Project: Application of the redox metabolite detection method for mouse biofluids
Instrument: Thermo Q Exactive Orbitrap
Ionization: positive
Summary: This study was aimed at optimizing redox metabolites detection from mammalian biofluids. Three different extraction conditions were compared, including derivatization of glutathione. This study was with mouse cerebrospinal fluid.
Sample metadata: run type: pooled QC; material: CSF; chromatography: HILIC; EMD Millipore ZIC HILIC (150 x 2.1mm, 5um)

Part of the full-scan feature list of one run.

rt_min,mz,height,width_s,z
12.55,535.265,2.8e4,13,-
12.55,116.107,2.6e4,15,-
12.55,88.112,2.6e4,11,-
12.55,351.937,2.6e4,22,-
12.55,157.122,2.6e4,11,-
12.55,247.227,2.5e4,31,-
12.55,197.017,2.4e4,26,-
12.55,115.112,2.4e4,11,-
12.55,173.154,2.4e4,18,-
12.55,185.154,2.3e4,20,-
12.55,268.104,2.1e4,20,-
12.55,448.349,1.8e4,9,-
12.58,125.038,3.5e4,48,-
12.58,168.138,2.5e4,13,-
12.58,493.349,2.5e4,15,-
12.58,197.154,2.3e4,9,-
12.58,220.920,2.0e4,9,-
12.58,126.066,2.0e4,15,-
12.62,164.128,6.4e4,39,-
12.62,164.921,2.9e4,18,-
12.66,206.067,3.6e4,46,-
12.66,127.112,2.6e4,11,-
12.66,159.149,2.0e4,20,-
12.66,179.128,1.9e4,13,-
12.69,164.930,5.5e4,120,-
12.69,237.170,2.6e4,31,-
12.69,278.269,2.5e4,39,-
12.69,169.086,2.3e4,22,-
12.69,424.363,2.1e4,22,-
12.69,244.191,2.1e4,20,-
12.69,260.912,1.8e4,9,-
12.73,125.096,3.2e4,18,-
12.73,118.068,3.0e4,59,-
12.73,274.910,2.9e4,9,-
12.73,250.038,2.9e4,13,-
12.73,169.097,2.7e4,18,-
12.73,154.134,2.4e4,24,-
12.73,231.159,1.9e4,9,-
12.73,115.123,1.9e4,13,-
12.73,101.071,1.8e4,9,-
12.73,140.107,1.8e4,15,-
12.77,82.014,5.5e4,161,-
12.77,137.984,3.7e4,44,-
12.77,125.038,3.5e4,147,-
12.77,208.191,3.0e4,120,-
12.77,297.057,2.7e4,11,-
12.77,570.457,2.6e4,28,-
12.77,235.154,2.4e4,13,-
12.77,760.219,2.2e4,11,-
12.77,312.167,2.1e4,18,-
12.77,257.967,2.1e4,20,-
12.77,131.086,2.1e4,15,-
12.77,136.112,1.9e4,13,-
12.77,181.122,1.8e4,11,-
12.77,173.201,1.8e4,11,-
12.80,126.103,3.3e4,116,-
12.80,139.087,3.1e4,72,-
12.80,170.118,2.9e4,50,-
12.80,230.140,2.9e4,26,-
12.80,230.175,2.5e4,20,-
12.80,226.097,2.4e4,22,-
12.80,142.086,2.3e4,13,-
12.80,127.075,2.2e4,24,-
12.80,223.096,2.1e4,18,-
12.80,220.182,2.1e4,11,-
12.80,322.910,2.0e4,9,-
12.80,308.885,1.9e4,11,-
12.84,123.117,4.3e4,61,-
12.84,117.102,3.5e4,50,-
12.84,226.159,3.3e4,123,-
12.84,138.091,3.1e4,59,-
12.84,394.352,3.1e4,18,-
12.84,211.169,3.1e4,24,-
12.84,183.102,3.0e4,24,-
12.84,180.044,2.4e4,11,-
12.84,121.101,2.2e4,9,-
12.84,116.107,2.1e4,18,-
12.84,275.164,2.1e4,15,-
12.84,106.086,2.1e4,26,-
12.88,157.122,2.1e4,13,-
12.88,159.157,2.0e4,24,-
12.88,189.122,1.7e4,9,-
12.88,234.134,1.7e4,9,-
12.91,178.131,2.5e4,26,-
12.91,366.066,2.3e4,18,-
12.95,144.066,9.8e4,9,-
12.95,116.071,9.5e4,24,-
12.95,133.097,6.8e4,22,-
12.95,520.104,5.8e4,18,-
12.95,183.149,5.4e4,63,-
12.95,121.040,4.1e4,247,-
12.95,214.180,4.0e4,221,-
12.95,115.087,3.5e4,20,-
12.95,347.072,3.3e4,13,-
12.95,172.097,2.9e4,131,-
12.95,138.103,2.9e4,20,-
12.95,238.180,2.5e4,22,-
12.95,185.154,2.4e4,18,-
12.95,221.074,2.3e4,9,-
12.95,169.097,1.9e4,9,-
12.99,612.181,3.7e4,26,-
12.99,132.102,3.0e4,63,-
12.99,128.071,2.8e4,15,-
12.99,152.118,2.7e4,28,-
12.99,251.047,2.4e4,15,-
12.99,140.118,2.2e4,33,-
12.99,247.166,1.9e4,9,-
13.02,178.123,3.1e4,66,-
13.02,107.070,2.9e4,37,-
13.02,260.912,2.5e4,11,-
13.06,159.100,3.0e4,13,-
13.06,580.322,2.7e4,39,-
13.06,138.055,2.7e4,33,-
13.06,143.118,2.5e4,70,-
13.06,460.269,2.3e4,13,-
13.06,197.154,1.9e4,15,-
13.06,308.279,1.7e4,18,-
13.10,278.269,3.7e4,20,-
13.10,72.081,2.7e4,20,-
13.10,127.112,2.5e4,11,-
13.10,179.128,2.4e4,9,-
13.10,244.191,2.4e4,9,-
13.10,237.170,2.2e4,22,-
13.10,183.138,2.1e4,13,-
13.13,438.378,3.6e4,162,-
13.13,357.282,3.6e4,28,-
13.13,308.885,2.3e4,15,-
13.17,140.082,2.8e4,28,-
13.17,217.950,2.5e4,9,-
13.17,122.060,2.4e4,22,-
13.17,304.299,2.4e4,17,-
13.17,257.967,2.3e4,20,-
13.17,127.075,2.0e4,9,-
13.17,157.086,2.0e4,13,-
13.17,232.043,2.0e4,9,-
13.17,449.366,2.0e4,11,-
13.21,74.060,2.9e4,42,-
13.21,685.201,2.6e4,24,-
13.21,154.086,2.3e4,17,-
13.21,113.964,2.3e4,15,-
13.24,211.169,3.1e4,15,-
13.24,122.096,2.9e4,118,-
13.24,131.086,2.2e4,20,-
13.24,200.201,2.2e4,9,-
13.24,233.968,2.2e4,26,-
13.24,203.223,1.9e4,9,-
13.24,184.181,1.9e4,13,-
13.24,236.164,1.7e4,9,-
13.28,408.272,3.8e4,31,-
13.28,189.135,3.3e4,20,-
13.28,140.118,3.3e4,24,-
13.28,138.091,3.1e4,42,-
13.28,138.103,2.9e4,13,-
13.28,488.300,2.6e4,28,-
13.28,144.102,2.5e4,35,-
13.28,205.017,2.4e4,22,-
13.28,223.064,2.3e4,15,-
13.28,113.071,2.0e4,11,-
13.31,122.006,6.4e4,117,-
13.31,190.050,3.6e4,131,-
13.31,274.910,3.5e4,161,-
13.31,124.040,3.5e4,81,-
13.31,143.118,2.9e4,39,-
13.31,177.113,2.9e4,33,-
13.31,140.959,2.8e4,37,-
13.31,178.123,2.7e4,20,-
13.31,167.082,2.5e4,24,-
13.31,244.191,2.5e4,11,-
13.31,235.154,2.4e4,15,-
13.31,686.200,2.1e4,15,-
13.31,220.177,1.8e4,13,-
13.31,135.080,1.8e4,11,-
13.35,557.246,3.5e4,99,-
13.35,168.138,3.0e4,13,-
13.35,142.086,2.5e4,26,-
13.35,193.159,2.3e4,9,-
13.35,109.101,2.1e4,13,-
13.35,120.044,2.1e4,9,-
13.39,144.927,1.1e5,274,-
13.39,161.129,1.0e5,26,-
13.39,141.051,8.3e4,502,-
13.39,144.066,3.9e4,26,-
13.39,612.181,3.3e4,44,-
13.39,308.885,3.2e4,28,-
13.39,126.055,2.9e4,46,-
13.39,72.081,2.4e4,28,-
13.39,254.994,2.1e4,11,-
13.39,195.138,2.0e4,9,-
13.39,169.086,1.9e4,18,-
13.42,394.352,2.9e4,13,-
13.42,685.202,2.9e4,15,-
13.42,217.107,2.8e4,33,-
13.42,196.118,2.7e4,15,-
13.42,183.102,2.6e4,11,-
13.42,350.326,2.6e4,24,-
13.42,203.223,1.9e4,11,-
13.46,242.914,2.9e4,11,-
13.46,230.140,2.5e4,145,-
13.46,115.123,1.9e4,9,-
13.50,380.241,4.3e4,242,-
